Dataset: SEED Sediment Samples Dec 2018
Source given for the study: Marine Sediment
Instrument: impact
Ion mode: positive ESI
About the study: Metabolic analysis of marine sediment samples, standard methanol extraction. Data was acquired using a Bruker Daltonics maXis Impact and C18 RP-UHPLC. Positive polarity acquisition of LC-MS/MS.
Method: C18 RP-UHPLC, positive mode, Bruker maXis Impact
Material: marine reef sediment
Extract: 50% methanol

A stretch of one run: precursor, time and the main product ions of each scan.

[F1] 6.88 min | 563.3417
89.062 1
226.950 1
227.202 7
228.200 1
301.145 1
307.262 1
497.298 3
497.804 2
563.341 100

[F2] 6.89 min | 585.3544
89.060 4
128.955 3
200.952 3
227.202 13
519.324 14
519.819 13
558.010 4
585.357 100

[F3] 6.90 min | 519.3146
133.085 1
227.201 13
228.203 2
333.186 1
419.221 1
453.277 2
516.314 1
516.805 1
519.313 100

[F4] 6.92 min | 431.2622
83.085 1
89.061 3
90.976 1
109.101 2
133.085 2
139.054 1
152.061 1
158.963 1
161.067 1
174.071 3
189.041 1
196.083 3
227.201 54
228.202 8
233.070 3
277.097 1
321.120 1
328.160 1
428.250 2
428.765 2
429.320 2
431.262 100

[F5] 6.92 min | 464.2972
95.085 3
109.102 3
177.113 3
227.201 100
228.204 14
229.208 4
262.924 3
277.094 4
333.186 4
431.264 17
431.765 11
439.246 5
461.266 4

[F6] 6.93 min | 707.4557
707.456 100

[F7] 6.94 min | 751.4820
751.482 100

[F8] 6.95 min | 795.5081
663.432 2
664.429 1
795.508 100

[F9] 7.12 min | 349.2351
277.118 2
349.235 100

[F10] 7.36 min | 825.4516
273.158 12
299.137 11
300.137 3
441.248 5
549.305 100
550.307 33
551.316 8
823.443 4
825.452 91

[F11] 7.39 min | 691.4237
80.948 3
128.954 2
158.964 5
200.949 3
216.923 5
226.951 6
688.378 2
688.435 2
689.449 9
691.424 100

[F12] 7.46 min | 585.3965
200.948 3
216.943 2
226.954 3
558.028 2
585.396 100

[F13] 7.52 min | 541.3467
64.980 7
200.951 17
216.923 8
539.353 5
541.347 100

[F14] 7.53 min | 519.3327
317.207 3
517.372 5
519.332 100

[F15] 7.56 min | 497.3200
90.978 5
158.961 5
495.324 3
497.320 100

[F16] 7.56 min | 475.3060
200.950 4
472.319 3
473.348 2
475.307 100

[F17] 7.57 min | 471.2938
208.890 49
471.292 100

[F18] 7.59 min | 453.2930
451.308 2
453.292 100

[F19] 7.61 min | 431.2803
90.977 3
158.964 10
226.954 3
311.295 4
431.279 100

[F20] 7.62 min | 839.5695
158.963 1
216.924 1
226.950 2
362.927 1
839.570 100

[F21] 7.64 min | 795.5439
795.544 100

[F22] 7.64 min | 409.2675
273.179 27
409.264 100

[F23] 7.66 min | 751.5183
751.518 100

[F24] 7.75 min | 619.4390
269.937 1
287.950 1
289.945 2
290.930 1
291.939 1
309.953 1
311.947 1
329.956 1
331.952 2
333.950 1
349.965 1
351.963 1
352.946 1
353.957 1
373.967 1
393.972 5
395.969 1
411.981 1
413.979 3
415.972 2
455.988 4
457.983 1
475.994 4
477.990 7
478.979 1
540.007 20
541.008 2
558.019 6
559.016 1
619.439 100

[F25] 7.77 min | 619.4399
125.991 1
186.961 1
267.940 1
269.937 2
274.932 1
287.947 1
289.943 2
290.007 1
290.925 2
291.941 1
309.950 1
311.949 1
329.958 1
331.954 3
333.947 1
351.960 2
352.945 1
353.953 1
354.943 1
371.967 1
373.967 1
391.973 1
393.971 6
395.965 2
413.978 5
415.972 4
416.961 2
455.989 5
457.986 1
475.994 7
477.990 13
495.998 1
540.006 33
541.008 3
558.017 11
619.440 100

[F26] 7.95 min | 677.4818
200.952 29
216.924 6
226.953 4
307.263 9
336.928 7
393.293 5
677.481 100

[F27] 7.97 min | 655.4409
200.950 2
589.420 2
653.340 1
653.426 1
655.440 100

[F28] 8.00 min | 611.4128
158.965 2
200.952 10
216.926 2
226.947 2
325.206 1
331.171 2
609.340 7
611.413 100

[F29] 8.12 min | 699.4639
128.955 5
158.965 7
226.952 19
294.930 5
362.924 7
699.467 100

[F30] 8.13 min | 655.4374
128.955 1
140.067 1
200.953 2
652.420 2
653.417 2
655.439 100
